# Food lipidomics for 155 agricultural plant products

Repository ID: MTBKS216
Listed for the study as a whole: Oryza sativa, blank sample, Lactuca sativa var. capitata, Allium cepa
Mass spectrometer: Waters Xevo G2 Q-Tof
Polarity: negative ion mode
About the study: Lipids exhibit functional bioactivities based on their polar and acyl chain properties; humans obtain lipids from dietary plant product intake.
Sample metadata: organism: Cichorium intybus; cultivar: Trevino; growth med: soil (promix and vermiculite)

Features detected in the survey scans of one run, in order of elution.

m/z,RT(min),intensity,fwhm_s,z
136.052,11.24,1.7e2,6,-
699.486,11.25,2.9e2,2,-
231.937,11.26,2.8e2,1,-
124.052,11.26,2.6e2,8,-
937.546,11.26,2.0e2,2,-
697.478,11.27,6.9e2,4,-
938.545,11.27,4.1e2,2,-
758.461,11.27,2.3e2,1,-
753.421,11.27,1.6e2,2,-
756.441,11.28,2.5e2,4,-
120.058,11.28,2.2e2,2,-
694.463,11.28,3.2e2,1,-
322.720,11.28,2.3e2,3,-
159.981,11.29,1.8e2,3,-
107.026,11.29,1.7e2,1,-
100.929,11.29,3.5e2,2,-
195.815,11.30,4.3e2,3,-
148.052,11.30,2.0e2,3,-
106.038,11.30,3.6e2,2,-
134.034,11.30,2.5e2,3,-
758.470,11.30,1.7e2,2,-
669.455,11.31,6.3e2,2,1
673.475,11.31,3.5e2,5,-
691.422,11.31,2.4e2,3,-
485.293,11.31,1.6e2,3,-
122.033,11.31,1.6e2,2,-
137.008,11.32,2.0e2,2,-
692.447,11.32,2.6e2,2,-
937.554,11.32,2.4e2,3,-
758.455,11.32,2.2e2,3,-
769.436,11.33,2.9e2,2,-
142.883,11.33,2.8e2,4,-
938.542,11.33,2.5e2,1,-
158.972,11.33,6.4e2,2,-
159.974,11.33,2.4e2,2,-
674.489,11.33,2.0e2,2,-
124.051,11.33,2.4e2,2,-
697.474,11.34,5.4e2,1,-
157.934,11.34,1.8e2,3,-
187.943,11.34,1.5e2,2,-
144.884,11.35,2.9e2,2,-
201.963,11.35,2.0e2,1,-
951.528,11.35,1.8e2,2,-
691.433,11.36,2.6e2,5,-
101.931,11.36,1.5e2,2,-
324.714,11.37,1.7e2,3,-
756.447,11.37,3.5e2,1,-
694.458,11.38,5.0e2,3,-
146.880,11.38,1.6e2,2,-
136.051,11.38,2.5e2,1,-
697.485,11.39,6.2e2,3,-
669.445,11.39,7.3e2,4,-
791.410,11.39,2.2e2,2,-
937.536,11.39,2.0e2,5,-
146.969,11.40,2.4e2,1,-
781.446,11.41,1.6e2,1,-
106.040,11.41,3.7e2,2,-
142.883,11.41,2.9e2,4,-
757.445,11.42,2.6e2,2,-
951.516,11.42,2.2e2,2,-
187.943,11.42,4.0e2,2,-
100.932,11.43,7.2e2,5,-
691.432,11.43,4.1e2,3,-
758.461,11.44,3.3e2,2,-
937.549,11.44,2.7e2,2,-
122.037,11.45,1.7e2,1,-
669.455,11.45,7.2e2,7,-
485.277,11.45,3.0e2,2,-
146.968,11.45,5.3e2,1,-
320.719,11.45,3.0e2,1,-
153.066,11.45,2.1e2,2,-
137.011,11.45,2.0e2,2,-
734.466,11.46,2.4e2,3,-
670.457,11.46,4.1e2,5,-
698.471,11.46,1.9e2,2,-
288.751,11.47,2.0e2,1,-
938.541,11.48,2.8e2,1,-
672.476,11.48,5.3e2,2,-
732.432,11.48,1.5e2,2,-
696.470,11.48,6.8e2,3,-
673.484,11.48,6.1e2,2,1
134.038,11.48,3.7e2,1,-
187.939,11.48,2.5e2,1,-
699.500,11.48,2.3e2,2,-
201.960,11.48,1.6e2,2,-
692.443,11.49,2.4e2,3,-
322.716,11.49,2.4e2,3,-
697.484,11.49,5.9e2,4,-
123.058,11.49,2.4e2,2,-
833.540,11.49,1.5e2,2,-
324.715,11.50,1.7e2,1,-
756.439,11.50,2.9e2,4,-
758.466,11.50,2.4e2,2,-
157.933,11.51,1.7e2,2,-
195.812,11.52,2.3e2,2,-
146.963,11.53,2.4e2,2,-
691.423,11.53,3.3e2,2,-
670.466,11.54,1.6e2,4,-
195.807,11.54,1.6e2,4,-
127.049,11.54,2.1e2,2,-
142.883,11.55,2.9e2,2,-
729.412,11.55,1.8e2,2,-
694.456,11.55,4.4e2,2,-
755.439,11.55,2.0e2,2,-
698.482,11.56,2.2e2,6,-
137.023,11.57,1.5e2,2,-
669.453,11.57,6.5e2,3,-
937.527,11.57,3.8e2,2,-
320.717,11.57,2.4e2,3,-
197.808,11.57,1.8e2,4,-
795.390,11.57,2.1e2,2,-
148.050,11.57,2.0e2,2,-
757.441,11.57,1.7e2,2,-
162.894,11.57,1.7e2,3,-
124.051,11.58,1.8e2,3,-
734.469,11.58,1.5e2,4,-
691.427,11.59,2.8e2,2,-
142.882,11.59,2.4e2,1,-
127.052,11.59,2.4e2,2,-
144.881,11.61,3.1e2,2,-
219.843,11.61,1.7e2,2,-
248.926,11.61,1.5e2,3,-
670.453,11.61,3.2e2,4,-
134.036,11.62,2.8e2,2,-
791.424,11.62,2.4e2,2,-
146.966,11.62,2.2e2,4,-
115.922,11.62,1.7e2,1,-
110.034,11.62,1.8e2,1,-
231.932,11.62,1.6e2,2,-
696.469,11.62,6.1e2,2,-
669.448,11.63,6.5e2,1,-
142.880,11.63,2.4e2,1,-
112.998,11.64,2.4e2,2,-
937.541,11.64,2.6e2,3,-
197.807,11.64,2.2e2,3,-
106.040,11.64,2.2e2,2,-
669.454,11.64,6.7e2,7,-
699.495,11.64,2.7e2,3,-
691.427,11.65,2.3e2,3,-
670.446,11.65,2.0e2,2,-
121.040,11.65,2.0e2,2,-
158.977,11.67,5.3e2,2,-
320.713,11.67,3.7e2,1,-
673.478,11.67,3.5e2,2,-
324.717,11.67,2.3e2,2,-
485.284,11.68,2.2e2,2,-
112.999,11.68,2.0e2,2,-
322.712,11.69,2.2e2,3,-
187.941,11.69,1.8e2,1,-
696.469,11.69,5.2e2,3,-
320.719,11.69,2.8e2,1,-
670.447,11.71,4.0e2,2,-
110.043,11.71,2.6e2,1,-
123.057,11.71,2.3e2,1,-
699.503,11.72,3.1e2,4,-
756.442,11.72,2.4e2,3,-
734.459,11.72,1.9e2,2,-
136.050,11.72,1.6e2,2,-
127.051,11.72,1.7e2,2,-
187.938,11.73,1.9e2,1,-
694.461,11.73,5.3e2,4,-
106.042,11.73,2.4e2,5,-
696.476,11.74,4.4e2,1,-
123.054,11.74,2.2e2,2,-
320.717,11.74,2.0e2,2,-
121.030,11.74,1.9e2,2,-
673.473,11.74,2.6e2,1,-
692.432,11.74,2.0e2,5,-
938.558,11.74,1.6e2,1,-
322.717,11.75,2.2e2,1,-
158.973,11.75,6.3e2,5,-
144.887,11.75,3.0e2,1,-
937.532,11.75,3.0e2,4,-
139.008,11.76,1.7e2,2,-
754.436,11.76,1.5e2,4,-
197.808,11.76,3.6e2,2,-
144.881,11.77,4.8e2,2,-
734.461,11.77,1.8e2,3,-
109.039,11.78,6.7e2,2,-
670.453,11.78,3.6e2,4,-
793.444,11.78,5.5e2,2,-
100.931,11.79,6.7e2,2,-
672.465,11.79,5.5e2,4,-
756.455,11.79,3.9e2,1,-
127.052,11.79,1.9e2,1,-
123.054,11.79,1.5e2,2,-
691.436,11.80,3.3e2,2,-
322.715,11.81,3.8e2,1,-
694.456,11.81,5.1e2,7,-
938.534,11.81,2.1e2,1,-
127.051,11.81,2.0e2,3,-
698.485,11.82,2.6e2,3,-
142.878,11.82,5.5e2,2,-
148.050,11.82,3.4e2,1,-
182.838,11.83,1.6e2,3,-
151.053,11.83,1.7e2,2,-
756.446,11.84,3.4e2,1,1
672.474,11.85,6.0e2,4,-
729.416,11.85,4.0e2,2,-
320.717,11.85,3.8e2,3,-
144.883,11.85,3.3e2,3,-
783.475,11.85,1.5e2,2,-
134.036,11.86,2.5e2,2,-
769.444,11.86,2.1e2,3,-
100.933,11.86,7.0e2,8,-
673.480,11.86,3.4e2,2,-
699.504,11.86,1.7e2,5,-
124.052,11.86,1.6e2,4,-
107.023,11.87,2.1e2,2,-
286.757,11.88,3.8e2,3,-
697.480,11.89,6.6e2,10,-
951.532,11.89,2.1e2,3,-
938.546,11.90,4.7e2,2,-
672.467,11.90,4.7e2,1,-
937.526,11.90,2.7e2,3,-
197.810,11.90,2.5e2,3,-
106.040,11.90,2.4e2,6,-
322.711,11.92,2.3e2,2,-
137.010,11.92,1.7e2,2,-
780.433,11.92,1.5e2,4,-
669.457,11.93,6.7e2,2,-
123.055,11.93,3.2e2,2,-
691.440,11.94,3.1e2,2,-
792.417,11.94,1.7e2,2,-
672.467,11.94,5.4e2,3,-
770.429,11.95,2.3e2,1,-
729.433,11.95,1.8e2,2,-
697.488,11.96,5.5e2,1,-
320.723,11.96,1.7e2,2,-
756.452,11.97,2.9e2,7,-
142.883,11.97,2.2e2,1,-
670.463,11.98,4.0e2,2,-
780.455,11.98,2.5e2,2,-
144.883,11.98,3.0e2,2,-
691.436,11.98,3.5e2,2,-
699.500,11.99,2.2e2,3,-
758.458,11.99,2.1e2,1,-
136.053,11.99,2.1e2,4,-
669.457,11.99,6.1e2,4,-
669.449,12.00,6.3e2,4,-
672.476,12.00,5.8e2,4,-
137.009,12.00,1.8e2,2,-
139.008,12.00,1.8e2,2,-
182.838,12.00,1.7e2,1,-
753.424,12.00,1.5e2,4,-
696.476,12.00,4.5e2,3,-
124.053,12.00,2.3e2,2,-
734.461,12.00,2.0e2,2,-
256.867,12.00,1.8e2,2,-
180.840,12.01,6.3e2,8,-
146.968,12.02,2.6e2,1,-
219.845,12.02,2.3e2,1,-
195.816,12.02,2.9e2,1,-
937.527,12.03,2.8e2,3,1
157.931,12.03,1.9e2,2,-
696.479,12.03,4.9e2,2,-
751.420,12.03,1.6e2,1,-
670.446,12.04,4.0e2,2,-
735.455,12.04,2.3e2,2,-
754.426,12.04,2.0e2,2,-
694.452,12.05,4.8e2,3,-
694.464,12.05,4.2e2,3,-
127.047,12.05,2.7e2,2,-
756.437,12.05,2.1e2,2,-
758.486,12.05,1.8e2,2,-
110.044,12.06,2.7e2,1,-
144.880,12.06,2.4e2,3,-
180.843,12.07,7.2e2,1,-
142.884,12.07,2.1e2,5,-
197.811,12.07,1.5e2,2,-
699.503,12.08,1.8e2,2,-
142.878,12.08,1.8e2,2,-
670.455,12.08,3.5e2,3,-
793.407,12.08,1.8e2,1,-
182.838,12.08,1.7e2,3,-
221.844,12.09,2.1e2,2,-
673.488,12.09,3.1e2,3,-
106.040,12.10,2.8e2,1,-
755.434,12.10,2.0e2,2,-
938.549,12.10,2.2e2,1,-
139.013,12.10,1.9e2,1,-
124.052,12.11,2.6e2,2,-
142.882,12.11,3.1e2,2,-
758.464,12.11,2.9e2,1,-
101.936,12.11,1.8e2,2,-
136.049,12.12,2.4e2,1,-
123.058,12.12,3.0e2,1,-
187.942,12.12,1.9e2,3,-
320.720,12.13,2.4e2,1,-
110.043,12.13,1.9e2,2,-
669.450,12.13,7.4e2,11,-
180.840,12.13,6.5e2,3,-
691.443,12.15,3.5e2,2,-
146.969,12.15,1.7e2,3,-
670.460,12.15,2.3e2,1,-
142.880,12.15,1.7e2,1,-
758.447,12.15,4.1e2,1,-
122.034,12.16,1.6e2,3,-
106.040,12.16,3.2e2,2,-
110.037,12.16,3.1e2,2,-
937.536,12.16,2.4e2,3,-
100.926,12.17,3.2e2,2,-
674.472,12.17,3.2e2,1,-
673.469,12.17,3.9e2,3,-
144.882,12.17,3.2e2,3,-
700.505,12.17,2.0e2,2,-
694.457,12.18,4.9e2,2,-
187.943,12.21,2.9e2,2,-
136.051,12.21,2.1e2,2,-
137.010,12.21,1.9e2,2,-
195.813,12.22,2.0e2,1,-
124.052,12.22,3.0e2,3,-
110.036,12.22,2.4e2,2,-
670.451,12.23,1.6e2,3,-
780.464,12.24,2.4e2,2,-
148.052,12.24,1.9e2,2,-
106.043,12.25,3.8e2,2,-
320.717,12.25,2.7e2,3,-
111.007,12.25,2.0e2,2,-
144.883,12.26,2.6e2,4,-
146.965,12.26,2.4e2,2,-
123.054,12.26,2.2e2,2,-
758.462,12.26,4.2e2,2,-
485.292,12.26,1.5e2,1,-
134.036,12.27,1.6e2,2,-
694.457,12.27,5.4e2,11,-
197.805,12.27,3.0e2,1,-
697.483,12.28,5.4e2,5,-
696.468,12.28,4.9e2,5,-
142.883,12.29,3.9e2,1,-
101.936,12.29,2.1e2,2,-
670.449,12.29,4.2e2,1,-
673.476,12.30,4.3e2,7,-
691.433,12.31,3.6e2,2,-
100.931,12.31,4.4e2,4,-
698.489,12.32,3.1e2,2,-
691.444,12.33,2.7e2,2,-
146.965,12.33,1.6e2,2,-
769.431,12.33,2.3e2,1,-
121.039,12.33,1.5e2,2,-
692.437,12.34,1.8e2,2,-
756.449,12.34,4.0e2,2,-
758.467,12.34,2.3e2,3,-
150.068,12.34,1.6e2,1,-
197.805,12.34,1.6e2,4,-
696.470,12.35,6.0e2,4,-
672.471,12.35,7.1e2,4,-
320.714,12.36,4.5e2,1,-
673.485,12.36,3.7e2,3,-
146.968,12.36,1.7e2,1,-
953.528,12.36,4.4e2,2,-
952.515,12.36,3.6e2,2,-
137.008,12.38,2.6e2,1,-
187.944,12.38,2.2e2,2,-
697.483,12.39,5.2e2,5,-
142.885,12.39,2.9e2,3,-
322.718,12.39,2.2e2,2,-
100.932,12.39,6.4e2,4,-
106.040,12.39,1.9e2,3,-
127.947,12.39,1.8e2,1,-
691.430,12.40,4.1e2,2,-
673.474,12.40,3.7e2,3,-
245.950,12.40,2.1e2,2,-
231.931,12.40,1.6e2,1,-
144.882,12.40,2.1e2,3,-
324.719,12.40,2.0e2,2,-
937.540,12.41,2.3e2,2,-
110.035,12.41,2.0e2,1,-
696.467,12.42,4.6e2,2,-
670.463,12.42,3.1e2,7,-
911.359,12.42,2.6e2,2,-
320.720,12.43,3.1e2,4,-
150.064,12.43,2.3e2,2,-
139.012,12.43,1.6e2,1,-
729.434,12.43,1.8e2,3,-
101.933,12.44,1.8e2,2,-
691.437,12.44,3.6e2,3,-
106.043,12.44,2.7e2,4,-
197.813,12.44,2.4e2,2,-
158.975,12.45,7.0e2,2,-
758.464,12.46,4.8e2,1,-
699.506,12.46,1.9e2,2,-
134.036,12.46,1.8e2,3,-
142.883,12.47,2.6e2,3,-
124.050,12.47,2.1e2,2,-
756.457,12.48,3.2e2,4,-
322.719,12.48,2.4e2,3,-
123.055,12.49,3.7e2,3,-
144.879,12.49,3.4e2,2,-
697.474,12.49,6.2e2,1,-
182.838,12.49,2.5e2,1,-
180.840,12.50,7.2e2,3,-
485.279,12.50,4.7e2,1,-
739.465,12.51,2.2e2,3,-
146.967,12.51,2.7e2,3,-
110.042,12.51,2.6e2,2,-
729.421,12.51,1.8e2,3,-
673.477,12.52,6.2e2,3,-
142.881,12.52,3.1e2,3,-
692.449,12.52,1.6e2,3,-
